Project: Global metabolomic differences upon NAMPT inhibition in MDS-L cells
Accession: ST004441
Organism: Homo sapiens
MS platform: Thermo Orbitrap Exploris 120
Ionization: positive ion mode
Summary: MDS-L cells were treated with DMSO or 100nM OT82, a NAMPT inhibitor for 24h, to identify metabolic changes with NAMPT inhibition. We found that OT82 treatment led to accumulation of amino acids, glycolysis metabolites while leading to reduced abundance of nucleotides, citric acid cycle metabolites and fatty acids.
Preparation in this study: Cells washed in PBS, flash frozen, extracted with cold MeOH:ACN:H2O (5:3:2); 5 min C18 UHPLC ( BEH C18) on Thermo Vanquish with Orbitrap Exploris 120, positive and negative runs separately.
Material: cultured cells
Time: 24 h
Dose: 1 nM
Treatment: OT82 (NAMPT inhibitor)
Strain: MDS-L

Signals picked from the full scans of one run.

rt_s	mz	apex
13	88.503	6.8e4
13	252.886	3.9e4
13	292.376	1.0e5
13	159.065	3.8e4
13	278.897	3.0e4
13	108.518	1.8e5
13	161.970	1.3e5
14	112.021	4.7e4
14	91.009	4.6e4
14	119.029	4.5e4
14	120.029	3.3e4
15	115.964	2.7e5
15	74.531	3.5e4
15	291.378	3.2e4
15	133.068	2.7e4
15	187.960	4.1e4
15	96.553	2.9e4
16	149.956	1.6e5
16	275.889	9.2e4
16	87.506	2.9e4
16	303.884	1.5e5
16	259.402	5.2e4
16	163.940	3.7e4
17	102.536	4.3e4
17	135.945	3.1e4
17	156.966	1.9e5
17	175.942	3.0e4
17	299.889	2.9e4
18	107.020	6.8e4
18	118.086	3.0e5
18	101.012	1.0e5
18	119.029	4.3e4
19	89.002	3.3e4
19	129.055	7.0e4
19	112.520	6.7e4
19	519.139	2.8e4
20	174.977	4.0e4
20	120.027	5.3e4
20	112.520	5.7e4
20	284.911	3.4e4
20	153.959	2.8e4
21	159.965	9.2e4
21	186.993	7.9e4
21	199.996	4.0e4
22	112.021	3.8e4
22	155.107	3.3e4
23	173.081	2.7e4
23	241.216	2.9e4
23	148.958	3.2e4
23	90.028	2.8e4
24	288.196	2.7e4
24	140.071	3.5e4
24	273.892	5.1e4
24	208.944	4.9e4
24	172.153	3.6e4
24	270.887	3.7e4
25	93.034	3.5e4
25	112.520	6.6e4
25	112.021	4.0e4
25	91.028	1.2e5
26	217.003	4.1e4
26	175.977	3.0e4
26	224.128	2.7e4
26	120.028	4.6e4
26	143.082	2.7e4
27	254.949	8.3e4
27	177.975	2.9e4
27	97.534	3.2e4
27	129.055	6.7e4
28	101.012	9.0e4
29	111.044	4.1e4
30	97.029	2.8e4
30	120.027	4.2e4
30	82.022	4.1e4
30	129.055	6.3e4
30	91.025	3.2e4
30	112.520	6.2e4
31	236.939	1.7e5
31	508.828	3.0e4
31	258.886	3.0e4
31	148.958	2.8e4
31	79.520	2.9e4
32	119.029	3.7e4
32	101.012	8.9e4
32	485.812	9.6e4
32	466.817	2.9e4
33	184.961	6.5e4
33	117.935	4.2e4
33	143.070	3.3e4
33	120.027	5.3e4
33	240.449	4.5e4
33	175.955	3.4e4
33	243.159	3.0e4
33	200.766	2.8e5
34	307.653	3.9e5
34	291.640	7.7e4
34	300.645	6.6e4
34	107.020	5.1e4
34	308.134	4.9e4
34	220.111	2.9e4
34	176.092	8.4e4
34	98.016	2.9e4
34	101.012	6.6e4
34	201.100	5.9e4
34	188.759	3.8e4
34	94.545	2.0e5
34	74.032	1.8e5
34	124.041	5.8e4
34	101.060	4.7e4
34	199.434	3.8e4
34	103.050	3.5e4
34	103.055	3.5e4
35	343.145	2.2e5
35	91.542	1.5e5
35	89.545	1.1e5
35	255.939	8.3e4
35	85.045	3.6e4
35	168.051	3.3e4
35	168.444	3.2e4
35	80.034	3.0e4
35	82.040	3.0e4
35	110.009	3.6e5
35	74.531	2.9e5
35	100.025	2.1e5
35	169.046	9.5e4
35	91.045	9.1e4
35	146.030	6.7e4
35	112.520	6.3e4
35	242.000	6.1e4
35	272.942	6.0e4
35	273.950	3.7e4
35	92.040	3.5e4
35	204.089	3.3e4
35	203.007	3.1e4
35	97.053	3.0e4
35	102.553	4.9e5
35	95.044	4.2e5
35	123.040	4.2e5
35	94.546	3.1e5
35	96.553	3.0e5
35	94.547	2.3e5
35	152.036	1.8e5
35	71.529	1.2e5
35	72.028	1.1e5
35	74.033	9.9e4
35	250.961	8.6e4
35	141.051	7.8e4
35	132.077	7.8e4
35	103.552	7.5e4
35	244.947	6.9e4
35	227.944	5.4e4
35	118.035	4.2e4
35	227.983	3.6e4
35	265.016	3.0e4
35	249.957	2.7e4
36	65.073	3.0e5
36	112.112	2.9e5
36	74.032	2.7e5
36	102.115	1.7e5
36	93.602	1.6e5
36	84.081	1.6e5
36	85.089	1.4e5
36	84.038	9.6e4
36	82.014	8.7e4
36	101.012	8.3e4
36	467.801	7.5e4
36	103.053	7.1e4
36	125.038	6.7e4
36	128.971	3.4e4
36	86.060	3.4e4
36	238.431	2.9e4
36	234.430	2.9e4
36	305.148	2.9e5
36	130.086	6.7e4
36	169.998	3.3e4
36	147.113	1.9e5
36	133.097	6.1e4
36	204.957	4.9e5
36	304.894	3.9e5
36	253.910	1.5e5
36	238.907	1.0e5
36	307.893	7.8e4
36	349.892	7.8e4
36	281.905	5.8e4
37	340.932	4.6e5
37	440.869	2.0e5
37	372.882	1.9e5
37	306.895	1.8e5
37	236.907	1.3e5
37	508.857	1.3e5
37	225.915	1.2e5
37	274.942	1.2e5
37	442.870	9.8e4
37	275.892	9.4e4
37	374.882	8.8e4
37	361.890	8.2e4
37	510.857	7.7e4
37	443.868	4.7e4
37	408.919	4.5e5
37	657.873	1.8e5
37	623.879	9.2e4
37	760.355	9.1e4
37	952.819	8.8e4
37	383.204	7.8e4
37	389.885	7.2e4
37	741.836	7.0e4
37	308.890	6.0e4
37	869.822	5.0e4
37	173.079	4.0e4
37	476.907	4.2e5
37	544.895	3.4e5
37	612.882	3.1e5
37	748.857	2.4e5
37	140.068	1.9e5
37	816.844	1.6e5
37	567.390	1.5e5
37	122.058	1.4e5
37	193.131	1.2e5
37	767.841	1.1e5
37	692.368	8.7e4
37	540.890	7.9e4
37	256.962	7.9e4
37	578.845	7.2e4
37	801.835	7.0e4
37	139.048	6.5e4
37	655.871	6.1e4
37	156.042	6.0e4
37	154.048	4.5e4
37	200.041	3.9e4
37	441.189	3.5e5
37	725.861	3.3e5
37	691.867	2.9e5
37	793.848	2.8e5
37	680.869	2.7e5
37	949.309	2.3e5
37	827.841	2.1e5
37	218.186	1.8e5
37	895.829	1.6e5
37	861.835	1.5e5
37	963.815	1.4e5
37	726.362	1.3e5
37	794.349	1.3e5
37	156.077	1.1e5
37	835.829	8.9e4
37	177.061	8.6e4
37	689.865	7.7e4
37	493.202	7.6e4
37	204.089	7.3e4
37	180.136	6.3e4
37	327.052	5.2e4
37	178.059	4.5e4
38	813.334	4.9e5
38	365.194	4.7e5
38	820.819	4.6e5
38	752.831	4.4e5
38	677.359	4.3e5
38	881.321	4.2e5
38	915.315	3.2e5
38	759.855	2.7e5
38	168.147	2.7e5
38	643.365	2.5e5
38	888.807	2.4e5
38	956.794	2.2e5
38	855.314	1.9e5
38	753.333	1.4e5
38	609.372	1.3e5
38	788.826	1.3e5
38	923.302	1.0e5
38	191.077	8.9e4
38	209.079	8.1e4
38	258.899	2.2e5
38	185.042	2.1e5
38	600.284	2.0e5
38	135.003	1.4e5
38	122.925	1.3e5
38	644.835	2.6e5
38	712.821	2.2e5
38	147.162	1.8e5
39	185.990	2.2e5
39	207.972	1.9e5
39	238.967	1.6e5
39	185.115	1.1e5
39	296.025	3.3e5
39	160.181	1.4e5
39	150.932	4.2e5
39	468.746	3.4e5
39	350.832	3.2e5
39	274.043	3.1e5
39	72.081	2.9e5
39	89.107	1.6e5
39	306.823	1.5e5
39	718.620	1.4e5
39	245.234	1.1e5
39	282.824	4.8e5
39	192.126	4.3e5
39	524.708	4.1e5
39	328.802	3.3e5
39	522.711	3.0e5
39	640.625	2.9e5
39	582.667	2.9e5
39	526.705	2.7e5
39	642.623	2.6e5
39	226.862	1.8e5
40	516.656	4.6e5
40	554.646	4.5e5
40	672.561	4.1e5
40	264.014	4.1e5
40	572.617	3.6e5
40	222.029	2.4e5
40	114.893	1.8e5
40	692.529	1.7e5
40	788.480	1.6e5
40	478.702	1.5e5
40	698.584	1.4e5
40	470.697	4.8e5
40	212.839	4.7e5
40	620.547	4.5e5
40	680.502	4.5e5
40	378.729	4.4e5
40	588.612	4.3e5
40	590.609	4.3e5
40	682.500	4.2e5
40	748.510	4.2e5
40	142.901	4.1e5
40	214.836	4.1e5
40	416.733	4.0e5
40	626.538	3.8e5
40	720.490	3.8e5
40	568.579	3.7e5
40	646.570	3.7e5
40	502.632	3.7e5
40	648.568	3.6e5
40	778.448	3.6e5
40	528.656	3.6e5
40	285.996	3.4e5
40	750.508	3.3e5
40	554.602	3.3e5
40	678.505	3.2e5
40	740.458	3.1e5
40	746.514	3.1e5
40	670.520	3.1e5
40	628.599	3.1e5
40	706.526	3.1e5
40	612.561	3.0e5
40	452.662	2.8e5
40	694.546	2.8e5
40	496.644	2.8e5
40	650.565	2.8e5
40	510.621	2.7e5
40	704.529	2.7e5
40	98.920	2.6e5
40	708.523	2.6e5
40	794.423	2.5e5
40	658.617	2.5e5
40	560.591	2.5e5
40	592.606	2.5e5
40	534.647	2.4e5
40	574.682	2.4e5
40	864.430	2.3e5
40	586.615	2.2e5
40	866.427	2.2e5
40	320.818	2.2e5
40	802.411	2.1e5
40	716.575	2.1e5
40	520.670	2.0e5
40	578.629	2.0e5
40	660.534	1.9e5
40	848.436	1.8e5
40	766.482	1.7e5
40	752.505	1.7e5
40	464.642	1.6e5
40	786.485	1.5e5
40	288.769	1.5e5
40	300.816	1.5e5
40	924.384	1.4e5
40	710.520	1.4e5
40	784.487	1.2e5
40	884.396	1.2e5
40	762.487	1.1e5
40	240.860	4.2e5
40	844.443	4.1e5
40	518.721	4.0e5
40	796.420	3.8e5
40	378.777	3.6e5
40	576.679	3.6e5
40	169.058	3.5e5
40	598.661	3.5e5
40	602.576	3.5e5
40	786.437	3.3e5
40	842.446	3.2e5
40	203.086	3.0e5
40	738.461	2.9e5
40	358.774	2.9e5
40	684.497	2.8e5
40	656.620	2.7e5
40	728.479	2.6e5
40	276.836	2.3e5
40	636.587	2.2e5
40	404.686	2.2e5
40	714.579	2.1e5
